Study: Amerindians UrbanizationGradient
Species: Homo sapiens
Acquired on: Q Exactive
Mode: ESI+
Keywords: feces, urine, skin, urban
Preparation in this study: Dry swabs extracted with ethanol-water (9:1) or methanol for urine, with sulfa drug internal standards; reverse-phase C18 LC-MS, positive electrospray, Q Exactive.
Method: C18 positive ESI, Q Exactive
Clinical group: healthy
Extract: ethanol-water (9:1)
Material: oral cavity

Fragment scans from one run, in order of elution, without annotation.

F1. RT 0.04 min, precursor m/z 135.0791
56.0375 (2), 68.0374 (1), 81.0450 (1), 83.0242 (3), 84.0320 (11), 93.0448 (100), 94.0527 (82), 95.0557 (2), 95.0605 (3), 107.0856 (2), 109.0400 (1), 135.0792 (66)

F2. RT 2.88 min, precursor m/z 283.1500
71.0494 (23), 81.0701 (19), 95.0493 (41), 95.0856 (24), 97.0649 (21), 99.0441 (36), 107.0854 (21), 109.0649 (22), 111.0805 (28), 123.0806 (22), 125.0961 (21), 127.0755 (20), 163.1116 (25), 181.0499 (23), 247.1695 (19), 265.1436 (22), 265.1787 (21), 283.1523 (100)

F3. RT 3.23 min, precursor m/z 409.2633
85.0651 (8), 95.0858 (8), 97.0648 (10), 99.0442 (10), 107.0856 (10), 109.0648 (9), 123.0806 (10), 125.0963 (13), 127.0754 (8), 143.0710 (8), 167.0705 (10), 213.1121 (10), 231.1231 (10), 251.1245 (8), 252.1286 (9), 293.1368 (7), 391.2071 (7), 409.2575 (100)

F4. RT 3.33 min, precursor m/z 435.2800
81.0702 (4), 93.0700 (5), 95.0856 (5), 99.0442 (6), 107.0854 (5), 109.0649 (4), 123.0806 (5), 125.0961 (5), 127.0757 (5), 153.0919 (4), 167.0706 (6), 181.0499 (6), 189.1126 (4), 245.1385 (4), 377.2294 (5), 417.2200 (5), 417.2640 (4), 435.2771 (100)

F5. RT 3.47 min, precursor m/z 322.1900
71.0496 (44), 81.0701 (77), 93.0700 (63), 95.0493 (52), 95.0858 (64), 97.0649 (44), 99.0444 (57), 107.0855 (58), 109.0650 (73), 109.1016 (46), 119.0857 (56), 121.1014 (46), 123.0807 (76), 125.0959 (63), 135.0805 (100), 151.0758 (45), 151.1114 (56), 157.0499 (64)

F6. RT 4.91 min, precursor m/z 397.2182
81.0701 (8), 93.0700 (7), 95.0856 (7), 97.1012 (4), 99.0443 (10), 99.0806 (4), 107.0855 (7), 109.1016 (8), 119.0854 (5), 121.1017 (5), 125.0963 (6), 127.1117 (4), 147.1174 (4), 209.1172 (7), 239.1634 (4), 373.2264 (4), 379.3143 (7), 397.2195 (100)

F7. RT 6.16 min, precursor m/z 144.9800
62.9295 (17), 80.9395 (1), 103.9556 (10), 121.9662 (100), 144.9822 (8)

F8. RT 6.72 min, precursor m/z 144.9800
62.9295 (14), 103.9556 (10), 121.9662 (100), 122.9698 (1), 144.9823 (7)

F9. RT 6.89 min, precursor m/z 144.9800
62.9295 (15), 103.9556 (11), 121.9662 (100), 122.9698 (1), 144.9823 (7)

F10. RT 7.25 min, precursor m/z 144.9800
62.9296 (16), 103.9557 (13), 121.9663 (100), 144.9823 (6)

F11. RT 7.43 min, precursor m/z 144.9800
62.9295 (17), 103.9557 (14), 121.9663 (100), 122.9699 (1), 144.9823 (6)
